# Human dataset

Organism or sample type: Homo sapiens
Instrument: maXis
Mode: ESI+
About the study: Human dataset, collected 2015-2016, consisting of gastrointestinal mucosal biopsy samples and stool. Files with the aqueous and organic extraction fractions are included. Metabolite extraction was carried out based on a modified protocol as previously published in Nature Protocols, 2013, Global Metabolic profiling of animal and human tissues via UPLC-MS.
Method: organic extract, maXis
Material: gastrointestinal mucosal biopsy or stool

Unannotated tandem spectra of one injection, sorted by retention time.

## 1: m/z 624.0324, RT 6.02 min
|mz|RelativeIntensity [%]|
|---|---|
|289.942|1|
|331.952|2|
|351.960|1|
|353.957|1|
|373.962|1|
|393.970|3|
|413.977|2|
|415.972|2|
|455.987|3|
|457.984|1|
|475.996|3|
|477.987|5|
|540.005|14|
|541.006|2|
|558.016|5|
|622.029|100|
|624.032|2|

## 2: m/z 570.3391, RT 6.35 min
|mz|RelativeIntensity [%]|
|---|---|
|104.107|20|
|136.932|12|
|154.945|12|
|155.104|15|
|157.932|12|
|179.032|10|
|184.072|100|
|185.084|10|
|192.959|16|
|226.086|11|
|229.146|10|
|256.094|18|
|277.090|10|
|299.115|21|
|312.115|33|
|331.105|16|
|354.173|13|
|412.205|12|
|417.121|10|
|473.198|11|
|474.202|14|
|487.415|13|

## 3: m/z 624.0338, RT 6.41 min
|mz|RelativeIntensity [%]|
|---|---|
|290.927|1|
|291.940|1|
|331.955|1|
|351.960|1|
|393.970|3|
|413.978|2|
|415.972|3|
|455.988|3|
|457.984|1|
|475.993|3|
|477.990|5|
|540.007|12|
|541.011|2|
|558.016|4|
|622.031|100|
|624.036|3|

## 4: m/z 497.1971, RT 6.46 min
|mz|RelativeIntensity [%]|
|---|---|
|98.987|8|
|104.105|9|
|107.087|8|
|120.965|15|
|154.943|8|
|173.137|9|
|184.074|47|
|185.076|22|
|194.999|19|
|210.970|10|
|272.977|9|
|274.891|9|
|337.273|28|
|338.295|8|
|377.265|12|
|439.222|26|
|450.314|8|
|455.189|16|
|457.231|100|
|457.356|9|
|458.233|10|
|473.198|38|

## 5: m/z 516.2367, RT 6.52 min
|mz|RelativeIntensity [%]|
|---|---|
|98.984|3|
|104.107|12|
|109.100|2|
|124.999|6|
|137.008|2|
|161.149|2|
|184.073|100|
|184.119|2|
|189.176|2|
|228.854|2|
|242.925|2|
|258.113|3|
|320.703|2|
|327.827|2|
|329.148|2|
|331.126|2|
|337.276|3|
|426.157|2|
|455.184|2|
|473.195|4|
|474.223|2|
|502.325|10|

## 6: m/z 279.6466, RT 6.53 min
|mz|RelativeIntensity [%]|
|---|---|
|98.987|8|
|104.107|29|
|112.990|33|
|113.995|8|
|118.920|24|
|125.000|30|
|131.000|14|
|136.930|43|
|154.941|26|
|162.947|31|
|166.065|8|
|167.046|9|
|169.042|9|
|170.918|9|
|172.956|9|
|180.958|25|
|184.073|100|
|192.957|25|
|198.967|17|
|210.967|16|
|228.977|9|
|240.100|13|

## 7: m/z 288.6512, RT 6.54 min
|mz|RelativeIntensity [%]|
|---|---|
|98.973|14|
|104.108|19|
|117.072|13|
|118.920|35|
|125.001|26|
|134.001|13|
|136.931|100|
|154.946|27|
|172.955|17|
|176.960|14|
|178.920|13|
|181.027|20|
|184.072|44|
|192.953|23|
|196.928|15|
|210.968|29|
|212.952|16|
|228.976|16|
|237.991|14|
|241.921|14|
|255.999|18|
|270.949|12|

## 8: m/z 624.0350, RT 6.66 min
|mz|RelativeIntensity [%]|
|---|---|
|287.946|1|
|289.941|2|
|329.958|2|
|331.952|3|
|333.946|1|
|349.964|1|
|393.970|4|
|413.976|3|
|415.971|2|
|455.986|3|
|457.981|1|
|475.992|3|
|477.988|6|
|478.983|1|
|540.006|17|
|541.006|2|
|558.017|5|
|621.416|1|
|622.030|100|
|624.035|5|

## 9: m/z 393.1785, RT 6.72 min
|mz|RelativeIntensity [%]|
|---|---|
|112.992|7|
|113.013|9|
|136.018|9|
|136.928|7|
|149.026|8|
|151.998|8|
|178.959|9|
|184.074|8|
|186.970|7|
|194.887|10|
|198.998|8|
|234.896|8|
|243.946|7|
|246.933|10|
|264.939|7|
|285.178|7|
|297.993|10|
|312.913|9|
|342.723|9|
|348.993|9|
|391.216|10|
|393.181|100|

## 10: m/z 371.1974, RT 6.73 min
|mz|RelativeIntensity [%]|
|---|---|
|123.039|5|
|124.086|8|
|137.995|7|
|175.015|100|
|176.020|6|
|183.013|6|
|184.997|5|
|193.026|10|
|228.976|8|
|229.914|5|
|231.077|13|
|237.993|6|
|241.060|5|
|247.932|6|
|253.871|6|
|259.069|10|
|272.074|5|
|315.134|46|
|316.136|10|
|322.873|6|
|347.982|5|
|367.963|5|

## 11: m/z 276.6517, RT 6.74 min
|mz|RelativeIntensity [%]|
|---|---|
|104.109|72|
|112.990|63|
|118.922|26|
|131.000|22|
|132.005|27|
|136.930|73|
|141.028|23|
|150.041|30|
|154.941|30|
|158.032|20|
|162.945|86|
|163.016|23|
|167.045|20|
|169.043|27|
|180.958|34|
|184.073|100|
|185.083|25|
|192.958|22|
|210.966|43|
|228.976|35|
|244.028|21|
|255.999|30|

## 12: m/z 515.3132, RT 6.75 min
|mz|RelativeIntensity [%]|
|---|---|
|104.107|48|
|105.112|4|
|146.982|22|
|162.945|5|
|163.014|3|
|180.958|3|
|184.072|10|
|198.967|4|
|240.099|4|
|313.273|28|
|314.274|5|
|334.958|3|
|419.255|3|
|449.196|4|
|459.247|100|
|460.251|11|
|478.259|5|
|478.327|13|
|479.332|4|
|485.775|7|
|486.278|4|
|515.314|7|
